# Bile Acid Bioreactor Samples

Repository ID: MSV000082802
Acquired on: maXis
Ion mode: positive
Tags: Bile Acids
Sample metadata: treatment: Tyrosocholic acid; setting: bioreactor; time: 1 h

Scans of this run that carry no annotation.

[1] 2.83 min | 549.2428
mz = 147.0764 abundance = 6
mz = 183.1483 abundance = 8
mz = 211.1447 abundance = 15
mz = 229.1549 abundance = 56
mz = 230.1560 abundance = 6
mz = 241.0814 abundance = 11
mz = 244.1297 abundance = 100
mz = 258.1085 abundance = 7
mz = 343.1985 abundance = 6
mz = 369.1407 abundance = 10

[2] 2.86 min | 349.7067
mz = 110.0714 abundance = 18
mz = 143.1170 abundance = 79
mz = 183.1478 abundance = 100
mz = 199.1070 abundance = 28
mz = 211.1449 abundance = 45
mz = 215.1370 abundance = 14
mz = 217.1195 abundance = 52
mz = 229.0753 abundance = 14
mz = 244.1622 abundance = 13
mz = 312.1942 abundance = 13

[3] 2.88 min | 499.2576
mz = 110.0705 abundance = 12
mz = 217.1190 abundance = 100
mz = 296.1602 abundance = 13
mz = 314.1707 abundance = 97
mz = 315.1773 abundance = 16
mz = 346.1497 abundance = 24
mz = 363.1744 abundance = 15
mz = 446.2144 abundance = 15
mz = 474.2101 abundance = 71
mz = 475.2090 abundance = 23

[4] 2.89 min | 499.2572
mz = 217.1180 abundance = 82
mz = 266.1255 abundance = 10
mz = 296.1600 abundance = 15
mz = 314.1716 abundance = 100
mz = 315.1756 abundance = 15
mz = 346.1504 abundance = 23
mz = 363.1775 abundance = 16
mz = 446.2111 abundance = 12
mz = 474.2090 abundance = 72
mz = 475.2131 abundance = 17

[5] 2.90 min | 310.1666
mz = 104.0515 abundance = 36
mz = 116.0696 abundance = 9
mz = 120.0789 abundance = 30
mz = 129.1014 abundance = 27
mz = 130.0868 abundance = 33
mz = 147.1147 abundance = 46
mz = 217.1345 abundance = 51
mz = 244.1640 abundance = 100
mz = 245.1254 abundance = 9
mz = 245.1649 abundance = 20

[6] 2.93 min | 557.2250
mz = 136.0758 abundance = 14
mz = 173.1275 abundance = 47
mz = 201.1208 abundance = 16
mz = 213.1257 abundance = 11
mz = 244.1306 abundance = 9
mz = 245.1129 abundance = 100
mz = 246.1157 abundance = 17
mz = 283.1420 abundance = 9
mz = 316.1621 abundance = 6
mz = 408.1755 abundance = 7

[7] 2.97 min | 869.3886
mz = 230.1143 abundance = 30
mz = 296.1249 abundance = 25
mz = 324.1580 abundance = 60
mz = 325.1593 abundance = 18
mz = 348.1800 abundance = 22
mz = 437.2429 abundance = 19
mz = 522.2180 abundance = 100
mz = 635.3018 abundance = 40
mz = 670.3345 abundance = 29
mz = 671.3277 abundance = 28

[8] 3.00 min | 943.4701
mz = 284.1219 abundance = 26
mz = 397.2048 abundance = 36
mz = 496.2782 abundance = 22
mz = 497.2345 abundance = 13
mz = 610.3132 abundance = 22
mz = 709.3898 abundance = 17
mz = 730.3629 abundance = 100
mz = 731.3623 abundance = 36
mz = 732.3611 abundance = 13
mz = 943.4749 abundance = 81

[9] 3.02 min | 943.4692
mz = 230.1129 abundance = 51
mz = 284.1287 abundance = 19
mz = 397.2069 abundance = 21
mz = 496.2733 abundance = 29
mz = 610.3170 abundance = 31
mz = 709.3733 abundance = 19
mz = 730.3577 abundance = 100
mz = 731.3611 abundance = 37
mz = 838.4238 abundance = 14
mz = 943.4713 abundance = 56

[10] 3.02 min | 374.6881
mz = 104.0531 abundance = 10
mz = 129.1015 abundance = 9
mz = 147.1134 abundance = 23
mz = 167.0815 abundance = 61
mz = 185.0924 abundance = 45
mz = 217.1336 abundance = 29
mz = 226.1561 abundance = 12
mz = 233.0937 abundance = 18
mz = 244.1655 abundance = 100
mz = 245.1697 abundance = 12

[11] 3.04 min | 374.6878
mz = 129.1015 abundance = 14
mz = 147.1132 abundance = 26
mz = 167.0815 abundance = 85
mz = 185.0927 abundance = 39
mz = 217.1335 abundance = 29
mz = 226.1548 abundance = 14
mz = 233.0958 abundance = 18
mz = 244.1653 abundance = 100
mz = 245.1295 abundance = 13
mz = 245.1673 abundance = 16

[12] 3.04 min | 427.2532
mz = 127.0867 abundance = 41
mz = 128.1069 abundance = 61
mz = 139.1214 abundance = 37
mz = 155.0820 abundance = 48
mz = 185.1281 abundance = 43
mz = 186.1249 abundance = 41
mz = 195.1137 abundance = 37
mz = 213.1240 abundance = 36
mz = 215.1398 abundance = 100
mz = 284.1260 abundance = 71

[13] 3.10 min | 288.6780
mz = 95.0606 abundance = 7
mz = 110.0715 abundance = 100
mz = 111.0743 abundance = 10
mz = 116.0704 abundance = 28
mz = 138.0653 abundance = 8
mz = 166.0647 abundance = 6
mz = 178.1337 abundance = 52
mz = 223.1570 abundance = 76
mz = 224.1634 abundance = 17
mz = 251.1498 abundance = 15

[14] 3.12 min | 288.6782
mz = 110.0712 abundance = 100
mz = 111.0744 abundance = 12
mz = 116.0692 abundance = 23
mz = 178.1342 abundance = 46
mz = 179.1377 abundance = 9
mz = 193.1326 abundance = 4
mz = 223.1554 abundance = 57
mz = 224.1610 abundance = 13
mz = 251.1516 abundance = 10
mz = 252.1478 abundance = 5

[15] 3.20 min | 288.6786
mz = 95.0593 abundance = 5
mz = 110.0710 abundance = 100
mz = 111.0727 abundance = 6
mz = 116.0706 abundance = 25
mz = 178.1338 abundance = 47
mz = 179.1353 abundance = 5
mz = 206.1284 abundance = 6
mz = 223.1551 abundance = 54
mz = 224.1577 abundance = 7
mz = 251.1501 abundance = 23

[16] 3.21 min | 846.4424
mz = 212.1030 abundance = 15
mz = 229.1539 abundance = 19
mz = 230.1141 abundance = 100
mz = 482.2439 abundance = 17
mz = 533.2958 abundance = 31
mz = 534.3098 abundance = 12
mz = 563.3189 abundance = 37
mz = 564.3000 abundance = 15
mz = 599.3399 abundance = 14
mz = 793.4182 abundance = 11

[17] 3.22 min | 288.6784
mz = 110.0711 abundance = 100
mz = 111.0744 abundance = 6
mz = 116.0710 abundance = 30
mz = 138.0658 abundance = 5
mz = 178.1334 abundance = 46
mz = 179.1372 abundance = 5
mz = 206.1319 abundance = 6
mz = 223.1555 abundance = 52
mz = 224.1587 abundance = 8
mz = 251.1500 abundance = 19

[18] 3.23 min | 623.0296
mz = 393.9709 abundance = 15
mz = 413.9787 abundance = 10
mz = 415.9728 abundance = 12
mz = 455.9854 abundance = 13
mz = 475.9926 abundance = 11
mz = 477.9879 abundance = 32
mz = 540.0056 abundance = 79
mz = 541.0055 abundance = 8
mz = 558.0157 abundance = 24
mz = 623.0320 abundance = 100

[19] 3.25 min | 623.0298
mz = 331.9555 abundance = 8
mz = 393.9716 abundance = 12
mz = 415.9722 abundance = 11
mz = 455.9878 abundance = 13
mz = 475.9914 abundance = 20
mz = 477.9880 abundance = 25
mz = 540.0055 abundance = 74
mz = 541.0031 abundance = 8
mz = 558.0173 abundance = 22
mz = 623.0305 abundance = 100

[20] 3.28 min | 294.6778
mz = 95.0594 abundance = 9
mz = 116.0669 abundance = 14
mz = 117.0711 abundance = 8
mz = 122.0717 abundance = 70
mz = 150.0690 abundance = 21
mz = 167.0963 abundance = 11
mz = 183.1500 abundance = 13
mz = 235.1551 abundance = 100
mz = 263.1497 abundance = 26
mz = 264.1512 abundance = 10

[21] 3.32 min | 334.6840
mz = 125.0700 abundance = 13
mz = 141.1017 abundance = 15
mz = 156.1012 abundance = 29
mz = 167.0823 abundance = 34
mz = 184.1076 abundance = 23
mz = 195.0773 abundance = 19
mz = 201.1242 abundance = 100
mz = 212.1030 abundance = 58
mz = 229.1549 abundance = 45
mz = 309.1467 abundance = 16

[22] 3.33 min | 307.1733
mz = 100.0189 abundance = 22
mz = 101.0282 abundance = 7
mz = 102.0169 abundance = 9
mz = 105.0007 abundance = 9
mz = 110.0720 abundance = 7
mz = 112.0846 abundance = 8
mz = 146.0263 abundance = 100
mz = 148.0240 abundance = 16
mz = 152.0800 abundance = 7
mz = 177.1118 abundance = 8

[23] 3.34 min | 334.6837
mz = 86.0947 abundance = 17
mz = 156.1026 abundance = 32
mz = 167.0822 abundance = 35
mz = 184.1082 abundance = 35
mz = 195.0771 abundance = 23
mz = 201.1241 abundance = 100
mz = 202.1255 abundance = 13
mz = 212.1032 abundance = 40
mz = 229.1551 abundance = 30
mz = 309.1459 abundance = 17

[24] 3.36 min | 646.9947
mz = 120.0807 abundance = 16
mz = 212.1398 abundance = 18
mz = 226.1187 abundance = 21
mz = 230.1133 abundance = 75
mz = 323.1736 abundance = 44
mz = 331.1628 abundance = 32
mz = 425.2213 abundance = 19
mz = 428.2124 abundance = 100
mz = 429.2172 abundance = 26
mz = 645.3331 abundance = 25

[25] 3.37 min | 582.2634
mz = 133.0610 abundance = 14
mz = 185.0928 abundance = 20
mz = 186.1249 abundance = 53
mz = 197.1369 abundance = 20
mz = 213.0884 abundance = 15
mz = 215.1425 abundance = 20
mz = 229.1540 abundance = 17
mz = 230.1145 abundance = 100
mz = 244.1324 abundance = 14
mz = 310.2152 abundance = 16

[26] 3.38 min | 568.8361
mz = 213.0871 abundance = 8
mz = 226.1191 abundance = 5
mz = 230.1138 abundance = 100
mz = 231.1167 abundance = 11
mz = 339.2036 abundance = 4
mz = 468.2456 abundance = 7

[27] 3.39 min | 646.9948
mz = 104.0559 abundance = 14
mz = 212.1385 abundance = 25
mz = 230.1124 abundance = 49
mz = 244.1288 abundance = 17
mz = 323.1720 abundance = 43
mz = 331.1625 abundance = 17
mz = 399.2085 abundance = 17
mz = 428.2140 abundance = 100
mz = 429.2179 abundance = 22
mz = 644.0120 abundance = 28

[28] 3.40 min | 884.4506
mz = 229.1552 abundance = 8
mz = 230.1125 abundance = 17
mz = 244.1294 abundance = 11
mz = 314.1674 abundance = 8
mz = 516.2838 abundance = 33
mz = 517.2900 abundance = 11
mz = 597.2587 abundance = 8
mz = 710.3476 abundance = 38
mz = 711.3542 abundance = 11
mz = 884.4551 abundance = 100

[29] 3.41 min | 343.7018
mz = 112.0873 abundance = 31
mz = 120.0797 abundance = 16
mz = 155.0825 abundance = 18
mz = 157.1083 abundance = 22
mz = 169.1079 abundance = 31
mz = 186.1358 abundance = 18
mz = 197.1042 abundance = 48
mz = 214.1288 abundance = 100
mz = 229.1553 abundance = 28
mz = 311.1849 abundance = 14

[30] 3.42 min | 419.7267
mz = 155.0808 abundance = 44
mz = 183.1492 abundance = 44
mz = 213.0879 abundance = 22
mz = 217.1349 abundance = 44
mz = 230.1128 abundance = 100
mz = 240.1718 abundance = 13
mz = 245.1282 abundance = 15
mz = 252.1353 abundance = 22
mz = 337.2236 abundance = 36
mz = 365.2186 abundance = 16

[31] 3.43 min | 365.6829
mz = 120.0802 abundance = 12
mz = 129.1016 abundance = 11
mz = 130.0859 abundance = 14
mz = 147.1128 abundance = 31
mz = 167.0811 abundance = 87
mz = 215.0844 abundance = 8
mz = 217.1331 abundance = 38
mz = 226.1557 abundance = 13
mz = 244.1653 abundance = 100
mz = 245.1273 abundance = 11

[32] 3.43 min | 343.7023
mz = 112.0858 abundance = 14
mz = 154.0967 abundance = 8
mz = 155.0823 abundance = 12
mz = 169.1084 abundance = 22
mz = 186.1341 abundance = 18
mz = 197.1037 abundance = 28
mz = 214.1299 abundance = 100
mz = 217.1351 abundance = 17
mz = 229.1542 abundance = 46
mz = 311.1842 abundance = 12

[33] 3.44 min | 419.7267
mz = 155.0826 abundance = 27
mz = 183.1487 abundance = 50
mz = 213.0862 abundance = 31
mz = 217.1338 abundance = 24
mz = 230.1140 abundance = 100
mz = 245.1288 abundance = 15
mz = 252.1326 abundance = 22
mz = 337.2246 abundance = 48
mz = 365.2211 abundance = 15
mz = 399.2049 abundance = 11

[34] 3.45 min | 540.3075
mz = 155.1173 abundance = 7
mz = 200.1393 abundance = 75
mz = 201.1416 abundance = 6
mz = 215.1383 abundance = 100
mz = 216.1418 abundance = 13
mz = 228.1352 abundance = 16
mz = 308.1955 abundance = 7
mz = 316.1869 abundance = 9
mz = 409.2431 abundance = 7
mz = 537.3036 abundance = 7

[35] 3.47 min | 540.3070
mz = 155.1181 abundance = 7
mz = 183.1134 abundance = 8
mz = 200.1399 abundance = 64
mz = 215.1393 abundance = 100
mz = 216.1422 abundance = 11
mz = 228.1339 abundance = 16
mz = 308.1960 abundance = 9
mz = 316.1880 abundance = 8
mz = 409.2446 abundance = 9
mz = 537.3052 abundance = 8

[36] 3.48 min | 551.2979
mz = 200.1397 abundance = 56
mz = 201.1387 abundance = 11
mz = 215.1387 abundance = 30
mz = 228.1369 abundance = 13
mz = 229.1196 abundance = 9
mz = 229.1554 abundance = 21
mz = 326.2071 abundance = 100
mz = 327.2121 abundance = 7
mz = 437.7350 abundance = 11
mz = 438.2358 abundance = 10

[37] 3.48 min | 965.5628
mz = 230.1142 abundance = 9
mz = 231.1130 abundance = 12
mz = 244.1244 abundance = 10
mz = 421.2894 abundance = 9
mz = 428.2285 abundance = 9
mz = 522.3253 abundance = 10
mz = 650.3942 abundance = 9
mz = 751.4241 abundance = 26
mz = 752.4368 abundance = 23
mz = 965.5657 abundance = 100

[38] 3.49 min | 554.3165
mz = 171.1499 abundance = 10
mz = 195.1133 abundance = 15
mz = 200.1410 abundance = 39
mz = 201.1244 abundance = 16
mz = 228.1331 abundance = 12
mz = 229.1545 abundance = 95
mz = 263.1391 abundance = 66
mz = 326.2077 abundance = 100
mz = 327.2149 abundance = 24
mz = 360.1908 abundance = 42

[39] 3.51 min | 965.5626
mz = 213.1241 abundance = 12
mz = 215.1419 abundance = 11
mz = 230.1165 abundance = 15
mz = 326.2057 abundance = 10
mz = 393.2775 abundance = 10
mz = 428.2145 abundance = 28
mz = 751.4333 abundance = 16
mz = 752.4277 abundance = 13
mz = 961.9797 abundance = 11
mz = 965.5654 abundance = 100

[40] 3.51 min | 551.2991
mz = 183.1153 abundance = 7
mz = 200.1396 abundance = 36
mz = 215.1399 abundance = 31
mz = 228.1331 abundance = 14
mz = 229.1564 abundance = 20
mz = 244.1305 abundance = 6
mz = 247.1122 abundance = 17
mz = 326.2073 abundance = 100
mz = 327.2089 abundance = 9
mz = 438.2357 abundance = 5

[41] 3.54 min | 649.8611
mz = 212.1403 abundance = 25
mz = 226.1188 abundance = 18
mz = 229.1536 abundance = 49
mz = 230.1122 abundance = 100
mz = 244.1303 abundance = 40
mz = 266.1254 abundance = 15
mz = 323.1664 abundance = 23
mz = 331.1590 abundance = 19
mz = 428.2135 abundance = 52
mz = 429.2231 abundance = 13

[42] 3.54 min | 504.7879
mz = 133.0602 abundance = 7
mz = 213.0872 abundance = 16
mz = 215.1389 abundance = 7
mz = 226.1196 abundance = 16
mz = 230.1140 abundance = 100
mz = 231.1172 abundance = 14
mz = 325.1888 abundance = 7
mz = 339.2044 abundance = 9
mz = 438.2727 abundance = 6
mz = 468.2464 abundance = 14

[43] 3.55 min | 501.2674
mz = 127.0855 abundance = 20
mz = 136.0752 abundance = 30
mz = 155.0825 abundance = 24
mz = 169.1350 abundance = 17
mz = 197.1306 abundance = 20
mz = 215.1379 abundance = 86
mz = 230.1144 abundance = 100
mz = 272.1613 abundance = 43
mz = 292.1289 abundance = 43
mz = 468.2481 abundance = 23

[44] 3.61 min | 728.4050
mz = 217.1276 abundance = 18
mz = 229.1544 abundance = 20
mz = 230.1141 abundance = 71
mz = 244.1325 abundance = 33
mz = 245.1335 abundance = 23
mz = 285.1477 abundance = 32
mz = 398.2294 abundance = 26
mz = 428.2099 abundance = 14
mz = 497.2952 abundance = 13
mz = 728.4111 abundance = 100

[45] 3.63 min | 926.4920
mz = 197.1301 abundance = 14
mz = 245.1152 abundance = 13
mz = 373.1674 abundance = 8
mz = 441.2502 abundance = 20
mz = 554.3395 abundance = 12
mz = 555.3328 abundance = 8
mz = 571.3561 abundance = 8
mz = 682.3945 abundance = 46
mz = 683.3939 abundance = 20
mz = 926.4948 abundance = 100

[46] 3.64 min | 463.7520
mz = 120.0801 abundance = 14
mz = 167.1205 abundance = 9
mz = 169.1316 abundance = 19
mz = 181.0967 abundance = 11
mz = 197.1276 abundance = 17
mz = 217.1318 abundance = 19
mz = 245.1159 abundance = 100
mz = 358.2036 abundance = 11
mz = 441.2456 abundance = 13
mz = 455.2677 abundance = 12

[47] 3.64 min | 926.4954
mz = 197.1236 abundance = 19
mz = 294.1812 abundance = 10
mz = 341.1815 abundance = 11
mz = 373.1723 abundance = 16
mz = 413.2503 abundance = 9
mz = 554.3238 abundance = 12
mz = 555.3230 abundance = 10
mz = 682.3898 abundance = 49
mz = 683.3886 abundance = 33
mz = 926.4933 abundance = 100

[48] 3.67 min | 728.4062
mz = 229.1565 abundance = 12
mz = 230.1129 abundance = 100
mz = 231.1188 abundance = 17
mz = 245.1266 abundance = 11
mz = 257.1538 abundance = 12
mz = 284.1218 abundance = 11
mz = 285.1473 abundance = 50
mz = 286.1455 abundance = 21
mz = 398.2305 abundance = 33
mz = 728.4067 abundance = 47

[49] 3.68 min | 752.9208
mz = 215.1393 abundance = 100
mz = 316.1866 abundance = 13
mz = 453.2462 abundance = 17
mz = 489.2334 abundance = 10
mz = 635.3509 abundance = 19
mz = 636.3417 abundance = 14
mz = 638.3483 abundance = 9
mz = 653.3611 abundance = 82
mz = 654.3653 abundance = 30
mz = 751.3649 abundance = 35

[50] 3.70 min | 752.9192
mz = 215.1396 abundance = 100
mz = 216.1415 abundance = 11
mz = 316.1865 abundance = 9
mz = 453.2479 abundance = 20
mz = 635.3477 abundance = 14
mz = 636.3409 abundance = 12
mz = 638.3449 abundance = 12
mz = 653.3616 abundance = 73
mz = 654.3639 abundance = 31
mz = 751.3618 abundance = 13

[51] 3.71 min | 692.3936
mz = 155.0839 abundance = 26
mz = 209.0919 abundance = 20
mz = 215.1390 abundance = 100
mz = 229.1546 abundance = 72
mz = 244.1284 abundance = 35
mz = 251.1494 abundance = 33
mz = 272.1609 abundance = 44
mz = 280.1651 abundance = 21
mz = 439.2886 abundance = 19
mz = 478.2629 abundance = 24

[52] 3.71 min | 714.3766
mz = 212.1020 abundance = 7
mz = 215.1391 abundance = 6
mz = 229.1519 abundance = 7
mz = 230.1118 abundance = 6
mz = 244.1291 abundance = 6
mz = 326.2055 abundance = 6
mz = 344.1823 abundance = 5
mz = 615.3042 abundance = 13
mz = 616.3129 abundance = 6
mz = 714.3790 abundance = 100

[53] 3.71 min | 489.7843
mz = 116.0681 abundance = 11
mz = 173.1272 abundance = 63
mz = 201.1217 abundance = 26
mz = 226.1174 abundance = 29
mz = 229.1535 abundance = 96
mz = 326.2065 abundance = 100
mz = 327.2185 abundance = 12
mz = 340.1618 abundance = 30
mz = 425.2473 abundance = 15
mz = 453.2442 abundance = 45

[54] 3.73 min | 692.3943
mz = 155.0793 abundance = 37
mz = 211.1443 abundance = 30
mz = 215.1387 abundance = 94
mz = 223.1556 abundance = 50
mz = 229.1555 abundance = 100
mz = 230.1108 abundance = 28
mz = 244.1273 abundance = 35
mz = 251.1496 abundance = 53
mz = 272.1573 abundance = 27
mz = 439.2946 abundance = 27

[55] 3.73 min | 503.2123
mz = 86.0977 abundance = 13
mz = 120.0810 abundance = 11
mz = 173.1292 abundance = 16
mz = 183.0939 abundance = 19
mz = 184.0753 abundance = 53
mz = 185.0817 abundance = 13
mz = 201.1177 abundance = 10
mz = 213.0870 abundance = 11
mz = 229.0965 abundance = 100
mz = 230.1163 abundance = 22

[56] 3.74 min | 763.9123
mz = 215.1384 abundance = 100
mz = 216.1400 abundance = 18
mz = 229.1580 abundance = 24
mz = 244.1327 abundance = 15
mz = 453.2490 abundance = 20
mz = 530.2965 abundance = 14
mz = 653.3691 abundance = 45
mz = 654.3665 abundance = 12
mz = 655.3636 abundance = 11
mz = 763.9190 abundance = 15

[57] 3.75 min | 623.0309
mz = 217.1330 abundance = 12
mz = 245.1279 abundance = 12
mz = 393.9708 abundance = 14
mz = 455.9866 abundance = 13
mz = 475.9926 abundance = 15
mz = 477.9872 abundance = 30
mz = 540.0061 abundance = 77
mz = 541.0070 abundance = 10
mz = 558.0143 abundance = 20
mz = 623.0328 abundance = 100

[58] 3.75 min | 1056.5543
mz = 284.1266 abundance = 11
mz = 397.2091 abundance = 13
mz = 496.2787 abundance = 17
mz = 530.2963 abundance = 12
mz = 610.3159 abundance = 13
mz = 625.3248 abundance = 14
mz = 838.4370 abundance = 13
mz = 843.4497 abundance = 53
mz = 844.4678 abundance = 24
mz = 1056.5624 abundance = 100

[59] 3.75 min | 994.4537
mz = 261.1223 abundance = 55
mz = 376.1867 abundance = 100
mz = 377.1925 abundance = 27
mz = 489.2737 abundance = 16
mz = 505.2032 abundance = 22
mz = 601.2670 abundance = 15
mz = 618.2862 abundance = 32
mz = 619.2753 abundance = 57
mz = 878.4037 abundance = 12
mz = 994.4482 abundance = 47

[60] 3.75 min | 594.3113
mz = 104.0525 abundance = 9
mz = 201.1214 abundance = 9
mz = 215.1398 abundance = 19
mz = 217.1263 abundance = 10
mz = 229.1542 abundance = 12
mz = 245.1125 abundance = 100
mz = 250.1162 abundance = 8
mz = 263.1370 abundance = 14
mz = 318.1309 abundance = 13
mz = 583.3247 abundance = 17
